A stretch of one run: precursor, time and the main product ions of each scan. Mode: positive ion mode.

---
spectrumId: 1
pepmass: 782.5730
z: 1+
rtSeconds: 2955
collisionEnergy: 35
mass_to_charge: [267.2682,338.3601,443.2888,500.2955,501.8094,502.5389,503.7694,519.3503,520.2722,521.5204,522.3939,557.6232,598.2192,599.4199,641.7477,690.4149,708.2493,722.4582]
ab: [20,18,7,19,30,100,20,15,73,23,7,15,29,9,14,12,18,11]

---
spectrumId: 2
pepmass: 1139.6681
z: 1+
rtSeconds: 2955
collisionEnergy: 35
mass_to_charge: [879.5077,914.5715,1010.5840,1053.5610,1081.6235,1082.5836,1111.7151,1121.6195,1122.7472]
ab: [1,1,4,3,100,7,3,37,3]

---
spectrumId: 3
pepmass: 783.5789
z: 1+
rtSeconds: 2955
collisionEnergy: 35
mass_to_charge: [267.2659,281.2792,380.3611,500.5551,501.2591,502.3524,504.4921,520.4829,526.2493,599.4378,642.6478,645.1108,685.5435,698.2256,723.4402,727.1976,736.2977,750.6428]
ab: [18,37,46,13,84,78,32,92,53,14,22,100,22,51,13,44,13,32]

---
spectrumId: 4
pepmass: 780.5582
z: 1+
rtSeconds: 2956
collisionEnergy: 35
mass_to_charge: [283.1135,372.2623,431.9767,446.0413,447.1822,459.2688,500.2134,502.3558,504.7899,518.2213,519.6816,520.3901,548.0066,579.1673,597.5732,721.6449,744.7209,763.8350]
ab: [15,8,6,5,7,14,75,100,15,11,12,45,39,9,68,21,4,4]

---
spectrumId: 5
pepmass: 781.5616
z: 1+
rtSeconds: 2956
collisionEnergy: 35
mass_to_charge: [351.2274,465.4745,470.9926,500.4515,502.4189,503.5002,518.3530,520.4719,521.6743,597.6483,602.0493,641.1943,721.6701,759.2973]
ab: [58,9,6,70,60,73,100,56,3,21,9,13,27,13]

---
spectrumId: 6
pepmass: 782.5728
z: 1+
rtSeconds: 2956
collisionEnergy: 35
mass_to_charge: [264.1474,337.3552,408.3417,484.9626,501.5292,502.2405,503.3218,520.3231,521.3988,592.3173,599.1961,635.7425,707.8029,723.5595,736.2542,744.1207,763.8572,766.5474]
ab: [17,17,14,15,53,100,24,65,39,12,30,15,13,30,27,11,37,17]

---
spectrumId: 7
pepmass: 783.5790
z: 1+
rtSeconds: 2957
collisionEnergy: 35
mass_to_charge: [281.0242,380.4611,494.2094,502.3060,503.0773,504.5622,519.3795,520.2578,521.3707,522.2769,587.6826,599.4577,639.4124,642.2292,655.5665,695.2104,741.1768,765.4048]
ab: [11,12,22,100,30,32,30,58,28,19,13,37,23,16,29,15,16,15]

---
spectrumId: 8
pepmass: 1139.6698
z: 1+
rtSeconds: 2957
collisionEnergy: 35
mass_to_charge: [914.5145,1010.5883,1053.5719,1081.5682,1082.5856,1111.6477,1121.6199,1122.7152]
ab: [1,3,4,100,9,3,41,4]

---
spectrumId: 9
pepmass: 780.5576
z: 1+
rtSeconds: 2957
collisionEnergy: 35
mass_to_charge: [281.1932,283.2288,298.6897,341.0993,343.1211,357.3504,431.8889,444.3436,474.1996,500.6005,502.4301,518.2581,520.1911,597.6122,612.2974,618.3644,703.4869,716.5576]
ab: [28,19,9,6,8,15,21,12,10,37,100,33,37,16,21,57,11,16]

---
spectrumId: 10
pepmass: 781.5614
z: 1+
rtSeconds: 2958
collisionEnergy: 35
mass_to_charge: [437.8335,500.4488,501.4366,502.3039,503.3828,506.3325,518.3760,520.5424,521.5655,641.8455,721.7662,722.9338,745.0327,763.2302]
ab: [10,56,45,100,12,3,99,35,3,21,8,10,7,31]

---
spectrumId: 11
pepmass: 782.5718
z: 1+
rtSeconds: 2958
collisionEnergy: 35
mass_to_charge: [341.2866,442.0869,465.0155,497.3411,500.5731,501.3978,502.3626,503.4284,519.4678,520.4075,521.2927,598.2214,625.0760,721.3256,722.2822,731.7591,746.2189,764.7238]
ab: [10,13,9,11,31,87,80,56,94,100,24,16,9,18,11,8,9,15]

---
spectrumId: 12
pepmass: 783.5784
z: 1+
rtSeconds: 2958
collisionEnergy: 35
mass_to_charge: [323.3230,380.2421,447.5103,502.3730,503.4490,513.4822,520.4081,521.4055,553.7202,600.5820,611.7952,625.3146,649.0261,683.6634,710.7631,724.2414,751.8743,765.6689]
ab: [16,20,9,100,52,9,29,38,34,18,14,12,12,9,17,24,18,32]

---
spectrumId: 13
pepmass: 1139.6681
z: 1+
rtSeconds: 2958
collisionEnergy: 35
mass_to_charge: [879.4607,914.5934,1010.5881,1053.6187,1081.6362,1082.5854,1111.6219,1121.6146,1122.6501]
ab: [1,2,5,3,100,9,3,38,4]

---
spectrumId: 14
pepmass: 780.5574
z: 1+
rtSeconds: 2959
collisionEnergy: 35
mass_to_charge: [298.2619,372.7928,405.9509,432.7859,449.1942,500.2338,502.4330,503.2137,518.4762,520.2406,595.1043,597.1885,597.7971,600.5428,639.7927,713.4033,721.2554,744.2724]
ab: [4,17,16,5,7,100,86,19,65,42,7,24,6,8,17,7,22,35]

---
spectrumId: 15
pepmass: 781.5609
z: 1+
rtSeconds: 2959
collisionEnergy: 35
mass_to_charge: [358.1163,441.1755,443.2656,500.3267,502.3688,503.2679,506.2247,518.5181,519.5320,520.3359,521.4986,525.3609,543.3401,572.6923,597.5267,623.4652,721.4388,763.5544]
ab: [3,3,18,78,100,19,7,37,9,80,36,22,10,4,44,5,47,17]

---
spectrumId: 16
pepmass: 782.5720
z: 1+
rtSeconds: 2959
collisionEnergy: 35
mass_to_charge: [380.0187,432.8783,500.4566,501.4633,502.4988,503.5715,504.2885,518.3552,519.3444,520.3844,521.2187,526.7250,545.3751,641.4964,721.9608,723.8036,750.9437]
ab: [14,17,49,41,60,100,17,19,52,66,7,9,16,7,6,12,39]

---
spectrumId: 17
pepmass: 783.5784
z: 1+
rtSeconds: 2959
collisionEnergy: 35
mass_to_charge: [481.4869,489.4108,501.4069,502.4074,503.4459,518.4866,519.2333,520.3871,560.9748,572.5782,598.0807,599.5034,723.3873,746.3058,751.1782,755.8000,765.5286,766.7291]
ab: [11,21,14,100,51,5,6,50,6,8,6,5,8,6,27,10,15,12]

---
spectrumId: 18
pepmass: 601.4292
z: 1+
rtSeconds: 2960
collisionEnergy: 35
mass_to_charge: [203.0810,221.1582,222.1832,287.2465,301.2909,367.2989,375.2008,391.3756,393.3049,415.3010,416.3131,421.1943,435.4543,491.4520,508.4715,509.3948,565.5045,583.3013]
ab: [4,23,3,6,7,3,5,3,11,17,3,4,3,22,9,34,10,100]

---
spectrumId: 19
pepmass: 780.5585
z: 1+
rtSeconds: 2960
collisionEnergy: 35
mass_to_charge: [268.0542,285.3010,356.1579,371.0464,372.6667,500.3088,502.3961,518.7478,520.4030,590.7916,597.8407,679.4764,697.7244,744.5801]
ab: [9,7,15,17,9,77,58,5,100,5,16,24,27,33]

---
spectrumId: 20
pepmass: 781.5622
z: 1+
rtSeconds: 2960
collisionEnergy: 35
mass_to_charge: [282.2233,309.0131,370.9708,478.3971,500.1346,501.8048,502.6573,503.4448,518.3654,519.3081,520.5176,597.4746,598.6723,653.5044,721.0559,722.4951,737.6708,745.1343]
ab: [17,8,15,10,20,100,44,40,53,20,69,7,11,11,40,5,19,10]

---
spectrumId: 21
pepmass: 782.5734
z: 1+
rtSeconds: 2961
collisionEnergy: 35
mass_to_charge: [308.0905,405.9085,442.0966,501.3128,502.2818,503.3997,519.4288,520.3967,521.4070,522.5894,554.3102,598.4698,599.3854,610.0818,652.1441,676.2145,722.6282,737.8504]
ab: [10,14,13,26,86,34,25,100,16,17,33,10,19,12,9,17,13,24]

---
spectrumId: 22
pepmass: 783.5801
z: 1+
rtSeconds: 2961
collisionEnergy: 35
mass_to_charge: [281.0844,379.8627,445.9496,477.5806,500.5219,502.2361,503.2776,518.6219,519.3196,520.2007,521.2915,522.7169,561.3419,599.4809,600.4704,617.3889,635.5698,737.9260]
ab: [5,4,14,7,10,100,51,16,26,74,29,7,11,22,14,8,13,20]

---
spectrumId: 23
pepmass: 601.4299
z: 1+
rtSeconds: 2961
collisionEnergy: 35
mass_to_charge: [181.1609,207.2041,209.0338,221.0665,247.2569,287.3038,300.3156,301.3534,375.1076,393.2943,415.1481,442.4194,491.4109,509.2607,527.4528,565.5600,582.7498,583.3952]
ab: [6,6,7,35,6,5,5,8,8,21,18,5,31,41,6,14,21,100]

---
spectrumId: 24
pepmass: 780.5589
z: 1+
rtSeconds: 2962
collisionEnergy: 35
mass_to_charge: [282.0089,382.2897,453.3027,483.3909,500.3109,501.2437,502.3721,506.9774,518.3459,520.2401,597.5583,682.5291,744.5616]
ab: [6,5,31,33,78,4,100,7,69,52,6,6,33]

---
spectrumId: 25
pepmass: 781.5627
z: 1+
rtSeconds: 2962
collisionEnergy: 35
mass_to_charge: [338.3712,446.5436,500.2607,501.0490,501.7875,502.3903,518.4442,520.4369,521.0660,521.6918,597.5232,598.6519,721.4140,722.4896,737.4069,764.4206]
ab: [2,6,100,25,16,55,27,52,7,5,20,12,21,14,4,6]

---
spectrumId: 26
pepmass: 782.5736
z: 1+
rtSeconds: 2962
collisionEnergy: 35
mass_to_charge: [376.8700,450.3514,501.2236,502.2782,503.4075,518.4393,519.6655,520.4855,521.5040,546.1348,553.6160,597.1966,598.6488,599.6931,626.5507,721.5925,722.4984,764.2191]
ab: [4,3,40,100,9,12,24,23,12,3,3,2,1,2,4,2,20,5]

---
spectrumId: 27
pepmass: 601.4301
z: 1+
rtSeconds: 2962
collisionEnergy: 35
mass_to_charge: [203.0896,209.2594,221.1781,286.2492,287.3370,299.2698,301.2759,392.7361,393.4244,415.1927,416.2142,421.2709,491.3738,508.1996,509.3950,527.4706,565.4144,583.3464]
ab: [5,7,25,5,4,4,6,4,14,13,4,7,23,5,30,4,11,100]

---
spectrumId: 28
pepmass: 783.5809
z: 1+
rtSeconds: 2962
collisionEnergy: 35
mass_to_charge: [390.3024,488.4417,501.4633,502.4839,503.5294,520.3788,521.6197,557.7367,561.3237,600.7027,635.7697,642.6784,655.1996,723.3367,724.5938,736.9858,760.4241,764.4698]
ab: [9,17,26,100,59,90,24,25,8,8,13,13,7,30,17,16,14,9]

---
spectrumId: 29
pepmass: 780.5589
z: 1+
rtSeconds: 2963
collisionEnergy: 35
mass_to_charge: [282.1844,299.1950,335.7914,431.8831,432.8185,446.1875,448.2478,500.4739,502.4107,503.4771,507.2876,518.4968,520.5505,560.7806,597.3710,668.3383,721.0016,744.3104]
ab: [15,23,17,7,55,16,26,67,26,20,17,69,62,19,100,18,25,62]

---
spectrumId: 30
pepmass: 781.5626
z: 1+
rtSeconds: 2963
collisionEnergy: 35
mass_to_charge: [309.6895,330.0878,362.2143,405.3887,443.7711,485.4984,500.3664,502.3329,503.3900,518.3494,519.4863,520.4752,521.3751,598.4120,642.4169,678.8152,683.2321,762.9894]
ab: [2,6,4,2,3,8,100,89,15,31,16,29,19,5,9,7,5,13]

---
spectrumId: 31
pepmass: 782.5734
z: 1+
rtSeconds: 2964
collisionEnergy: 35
mass_to_charge: [313.7986,467.3323,487.2270,500.4337,502.4210,503.4617,518.2547,519.5416,520.4763,521.4796,572.3709,598.7077,641.4701,707.4191,746.4344,764.6530]
ab: [5,2,4,36,100,5,9,22,12,14,32,15,5,5,27,7]

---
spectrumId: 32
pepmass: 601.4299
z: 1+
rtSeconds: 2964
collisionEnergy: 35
mass_to_charge: [207.1512,209.2491,221.2048,247.2107,287.3174,301.2875,375.3853,377.2683,393.3479,415.2159,427.2037,442.4042,491.4387,508.2584,509.3802,565.2419,582.6654,583.3773]
ab: [5,7,28,4,10,6,6,5,15,17,4,7,25,4,38,12,12,100]

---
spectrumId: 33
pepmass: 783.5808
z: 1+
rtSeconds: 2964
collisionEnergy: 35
mass_to_charge: [390.1904,403.8819,433.3249,501.4961,502.4518,503.4902,520.3179,521.5188,563.1626,583.4958,598.5627,599.4448,600.7504,648.9547,751.2624,764.8012,765.8607,767.0093]
ab: [17,42,19,26,100,75,11,46,11,11,11,9,43,19,16,18,19,29]

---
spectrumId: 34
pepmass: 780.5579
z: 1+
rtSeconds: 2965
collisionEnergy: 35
mass_to_charge: [282.9628,284.9162,328.3316,396.1845,432.8486,444.4470,500.5405,502.3835,504.9066,507.1466,518.3776,520.4312,597.6317,711.4176,713.0098,721.2540,744.7774]
ab: [4,13,14,17,5,16,37,100,14,8,48,82,7,15,11,21,19]

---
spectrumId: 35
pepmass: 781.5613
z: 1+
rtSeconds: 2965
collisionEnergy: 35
mass_to_charge: [441.0558,443.6921,450.4261,496.0280,500.2896,501.3773,502.3348,503.2964,518.2047,519.4105,520.4257,521.3330,597.3941,598.3068,640.2756,663.5949,721.7779,763.8235]
ab: [10,7,17,12,76,50,100,30,69,17,31,45,42,20,11,15,8,12]

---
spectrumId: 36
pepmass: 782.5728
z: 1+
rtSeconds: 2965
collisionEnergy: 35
mass_to_charge: [398.1420,431.9736,478.1509,500.3234,502.4022,503.4171,504.1392,504.8247,518.6705,520.6024,521.4559,522.6398,523.6484,599.5349,612.5403,683.2871,711.5886,764.7159]
ab: [10,8,20,29,62,30,15,10,8,100,15,16,6,7,8,11,8,11]

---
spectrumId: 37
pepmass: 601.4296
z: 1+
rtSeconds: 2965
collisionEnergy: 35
mass_to_charge: [203.1848,209.1994,221.0789,247.2008,287.3157,301.1640,375.3234,377.3082,385.2618,393.3342,415.2750,421.3760,425.3114,491.3771,508.3476,509.4005,565.4127,583.2936]
ab: [4,6,32,5,6,5,6,5,4,12,10,3,4,27,6,34,11,100]

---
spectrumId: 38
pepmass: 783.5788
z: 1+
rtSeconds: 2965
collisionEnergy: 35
mass_to_charge: [311.1099,347.2123,449.5291,500.1507,502.2817,503.6607,520.4301,521.4827,522.7214,541.3854,595.5778,597.5468,599.4724,600.5079,611.4304,723.6199,739.6618,765.8363]
ab: [8,4,7,8,100,21,62,17,4,5,6,7,7,12,5,4,5,17]

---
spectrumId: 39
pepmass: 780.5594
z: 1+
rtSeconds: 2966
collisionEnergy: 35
mass_to_charge: [269.8864,281.9538,378.3058,441.3714,500.2751,502.4438,518.3669,520.2932,630.4841,691.5618,697.1921,721.5060]
ab: [11,11,5,3,100,37,49,41,6,9,11,4]

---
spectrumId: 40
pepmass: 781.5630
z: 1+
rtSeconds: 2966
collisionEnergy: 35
mass_to_charge: [284.1746,310.0616,337.0698,441.1499,444.3071,500.3019,501.5660,502.4434,518.3416,519.0804,520.2405,521.4297,598.4135,721.3077,745.0773,763.1761,764.3143]
ab: [13,9,6,6,11,36,28,100,83,22,67,14,20,10,7,15,13]

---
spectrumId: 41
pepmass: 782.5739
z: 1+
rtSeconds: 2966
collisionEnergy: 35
mass_to_charge: [335.3865,377.9804,442.5045,448.9760,500.3272,501.3580,502.4307,503.2874,518.2632,519.4647,520.3564,521.3702,522.1205,598.5731,599.5714,722.6911,736.4686,750.7250]
ab: [20,34,13,30,78,57,76,51,20,63,100,28,15,16,14,22,17,13]

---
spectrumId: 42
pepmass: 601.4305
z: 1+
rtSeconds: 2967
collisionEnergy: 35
mass_to_charge: [203.1953,207.2294,211.2087,221.1593,247.2260,287.2648,300.2075,301.2817,393.3190,415.1623,425.4379,442.2212,491.4327,508.4641,509.3287,565.4960,582.5369,583.3568]
ab: [7,4,4,31,5,7,4,7,13,9,6,4,25,6,35,13,16,100]

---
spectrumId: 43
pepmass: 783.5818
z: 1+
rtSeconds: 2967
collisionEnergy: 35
mass_to_charge: [385.4750,443.4008,452.3655,489.1927,501.2463,502.4267,503.4110,504.2687,505.5364,513.9348,519.3577,520.3718,521.4249,558.3307,642.2751,739.0046,740.8663,765.4455]
ab: [9,31,10,16,17,100,61,7,17,9,9,76,35,11,19,10,9,25]

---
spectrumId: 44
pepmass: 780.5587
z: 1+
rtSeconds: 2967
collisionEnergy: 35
mass_to_charge: [269.9669,356.0382,357.3630,443.3586,500.3245,502.6535,505.0636,518.6520,520.5007,597.5238,640.3375,721.1647,734.8410,762.5706]
ab: [10,13,6,7,100,45,25,17,85,23,26,19,20,11]

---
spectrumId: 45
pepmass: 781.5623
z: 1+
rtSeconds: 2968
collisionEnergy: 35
mass_to_charge: [286.7130,500.4838,502.4241,503.6546,516.3794,518.3198,519.1875,520.2310,521.2374,597.3876,598.5925,676.1523,721.2145,722.1825,763.3534]
ab: [2,100,41,3,10,49,16,33,19,32,2,3,11,3,3]

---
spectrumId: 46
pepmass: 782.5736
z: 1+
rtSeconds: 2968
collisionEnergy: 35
mass_to_charge: [337.9751,406.1341,500.2540,501.3238,502.4743,503.3572,519.1714,520.1476,521.3510,522.4539,559.5099,639.1107,670.2726,709.3050,722.4606,723.5585,750.6400,764.5364]
ab: [12,21,31,31,100,19,47,62,25,67,23,24,16,12,19,37,13,11]

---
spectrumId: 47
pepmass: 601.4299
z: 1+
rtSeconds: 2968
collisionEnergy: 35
mass_to_charge: [203.0865,207.2466,209.1536,221.1050,247.2701,286.3078,287.3063,301.2531,385.2443,393.3373,415.1547,425.3402,435.3818,491.4135,509.4532,565.3926,582.4826,583.4279]
ab: [5,6,5,31,5,5,5,7,5,13,10,5,4,33,38,9,9,100]

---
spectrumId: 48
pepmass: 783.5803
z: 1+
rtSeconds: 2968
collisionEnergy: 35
mass_to_charge: [380.1071,471.2451,487.4537,501.4982,502.4561,503.5760,509.2720,519.5806,520.3948,521.2502,642.5670,723.7329,724.3361,736.5350,737.3775,747.4889,767.2735]
ab: [2,8,2,9,100,16,3,5,55,19,4,5,2,5,17,4,18]

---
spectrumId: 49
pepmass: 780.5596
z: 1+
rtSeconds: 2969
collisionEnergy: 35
mass_to_charge: [265.1243,281.9628,357.0878,432.7044,441.5062,468.4768,500.5490,502.3611,504.8898,506.1463,507.1664,518.3497,519.3178,520.3617,597.3754,637.4705,743.3700,744.2488]
ab: [6,18,8,6,18,25,67,100,35,33,9,92,21,66,40,9,17,26]

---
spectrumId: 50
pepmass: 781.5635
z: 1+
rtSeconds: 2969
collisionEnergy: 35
mass_to_charge: [465.0125,500.3385,501.5223,502.4418,503.3192,518.2362,520.2703,521.6096,597.4418,598.7849,608.5206,672.2512,722.6612,745.4472,746.0638]
ab: [6,100,15,98,28,75,39,7,17,23,16,5,3,16,7]

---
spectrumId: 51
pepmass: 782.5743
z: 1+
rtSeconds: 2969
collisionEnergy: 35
mass_to_charge: [336.8976,345.0124,441.3857,486.0220,500.4807,501.4435,502.3713,503.3903,519.3832,520.1859,521.5629,567.5085,581.6823,587.3493,599.5483,698.6614,722.6047,746.7827]
ab: [6,8,6,10,38,21,100,39,16,19,24,8,9,14,12,6,25,5]

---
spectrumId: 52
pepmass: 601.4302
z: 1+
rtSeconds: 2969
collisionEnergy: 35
mass_to_charge: [181.1194,203.2346,209.1898,221.1457,287.2194,301.2714,375.3381,391.3571,392.7104,393.3667,415.3519,421.3495,491.3334,508.2453,509.3097,565.4203,582.6542,583.4078]
ab: [6,5,8,33,6,9,6,5,5,11,6,5,22,5,36,15,12,100]

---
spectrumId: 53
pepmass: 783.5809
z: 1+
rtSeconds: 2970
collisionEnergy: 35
mass_to_charge: [242.9287,370.1552,442.3339,502.2474,503.4151,504.2233,519.3899,520.3418,521.0778,522.9990,561.4667,593.3825,599.4096,639.9396,685.3613,697.3084,709.9632,747.0932]
ab: [26,4,5,100,35,6,11,45,8,9,14,4,17,15,5,13,4,10]

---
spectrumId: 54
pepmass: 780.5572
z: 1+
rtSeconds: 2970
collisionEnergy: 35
mass_to_charge: [226.1764,283.2837,371.0555,427.9179,433.0170,441.2587,500.3591,502.5560,504.5241,518.4973,520.4406,561.8986,596.6789,597.5807,615.2315,675.6407,744.4094,763.3538]
ab: [11,22,11,13,9,15,41,43,13,100,88,9,8,25,7,41,19,16]

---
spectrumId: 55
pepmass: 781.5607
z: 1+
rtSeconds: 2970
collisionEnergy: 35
mass_to_charge: [443.7374,500.4117,501.0991,502.2517,503.4578,518.5897,520.4769,521.3630,572.4327,597.3652,628.6392,667.8674,698.5141,721.3511,722.2643,722.8727,738.4738,764.7003]
ab: [16,100,7,57,8,53,64,15,8,8,12,7,10,13,31,13,13,13]

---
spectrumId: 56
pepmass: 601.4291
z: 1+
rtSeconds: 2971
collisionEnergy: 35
mass_to_charge: [209.1724,221.1535,235.1412,286.3112,287.3340,300.2196,301.2050,375.3819,377.4540,393.4404,417.2603,421.4778,491.4521,508.4353,509.4230,527.3020,565.5363,583.2961]
ab: [6,27,5,5,5,4,8,5,4,9,4,4,26,5,26,5,8,100]

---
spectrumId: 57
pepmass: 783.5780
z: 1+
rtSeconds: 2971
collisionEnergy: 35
mass_to_charge: [405.4164,431.0463,470.1656,501.6001,502.4543,503.4970,504.7584,520.4072,521.4189,522.1814,581.1464,599.3220,700.8097,737.1541,759.6199,760.8532,764.5598,767.1888]
ab: [6,6,5,10,73,53,11,100,48,7,15,17,7,18,8,18,5,12]

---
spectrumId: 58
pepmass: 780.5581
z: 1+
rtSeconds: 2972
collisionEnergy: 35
mass_to_charge: [265.2216,281.2269,372.0377,444.2087,447.0625,482.2805,500.4836,502.3506,504.8790,511.2617,518.1290,520.3001,597.5255,721.3116,722.4595,755.9706]
ab: [38,28,15,9,13,15,100,75,46,36,14,77,15,15,45,40]

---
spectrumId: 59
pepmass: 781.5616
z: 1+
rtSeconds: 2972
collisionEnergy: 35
mass_to_charge: [440.1165,443.1103,444.4452,500.3191,501.6823,502.5583,503.4044,518.3878,519.4009,520.2958,521.3030,525.2906,597.2069,598.2090,722.4523]
ab: [6,5,3,12,17,100,7,50,5,41,24,4,16,3,1]

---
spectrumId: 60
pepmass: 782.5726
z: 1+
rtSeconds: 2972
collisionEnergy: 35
mass_to_charge: [317.7365,484.5676,501.3243,502.4581,503.4608,504.9978,518.3934,520.5333,521.5898,599.1362,635.4263,722.4424]
ab: [9,4,33,100,10,9,12,70,11,20,8,23]

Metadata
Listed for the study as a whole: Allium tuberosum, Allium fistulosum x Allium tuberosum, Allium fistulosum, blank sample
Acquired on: LTQ-FT (Thermo Fisher Scientific)
This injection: organism: Allium tuberosum; cultivar: Kinumidori; tissue: leaf
Study: Comaparaive metabolite analysis of three Allium species
